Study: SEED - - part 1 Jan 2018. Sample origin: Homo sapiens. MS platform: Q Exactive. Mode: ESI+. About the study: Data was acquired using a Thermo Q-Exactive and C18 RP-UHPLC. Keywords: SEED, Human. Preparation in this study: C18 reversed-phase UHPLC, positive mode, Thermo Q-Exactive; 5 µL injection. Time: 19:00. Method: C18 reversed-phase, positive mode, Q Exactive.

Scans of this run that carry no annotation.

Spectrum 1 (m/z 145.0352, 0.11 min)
56.9652   4; 84.9598   100; 85.9632   2; 97.0076   6; 99.0441   4; 102.9702   29; 120.9808   17; 121.9662   5; 122.0192   73; 135.0077   2

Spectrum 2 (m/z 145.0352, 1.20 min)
56.9652   5; 81.0699   4; 84.9598   100; 97.0075   6; 99.0441   3; 102.9702   27; 120.9808   17; 121.9665   3; 122.0192   75; 134.0125   2; 135.0076   2

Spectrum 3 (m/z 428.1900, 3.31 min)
126.1276   100; 127.1310   16; 379.1814   3; 428.1872   6

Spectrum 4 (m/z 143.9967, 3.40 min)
56.9652   12; 69.0702   2; 70.0127   6; 79.0180   67; 81.0144   2; 84.9597   100; 88.0231   52; 97.0076   5; 97.0285   2; 102.9702   31; 120.0236   8; 120.9808   16; 121.9660   6; 122.0191   41; 134.0124   4

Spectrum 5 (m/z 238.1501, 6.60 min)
57.0702   15; 89.0596   30; 148.0141   7; 161.0644   52; 238.1509   100

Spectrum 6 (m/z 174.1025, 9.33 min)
62.0794   4; 138.0902   5; 151.9394   23; 174.1023   100

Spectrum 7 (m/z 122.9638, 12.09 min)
56.9652   30; 70.0128   17; 79.0179   100; 88.0231   36

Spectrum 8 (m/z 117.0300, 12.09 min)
56.0499   4; 56.9652   6; 58.0655   4; 59.0734   6; 67.9351   17; 70.0654   11; 72.0812   2; 72.9373   15; 74.9379   5; 76.9331   4; 87.0040   41; 90.9475   8; 92.9479   2; 94.0118   34; 94.9435   2; 96.0092   6; 101.0596   2; 103.0171   6; 108.9582   2; 111.9683   10; 113.9636   100; 114.9657   3
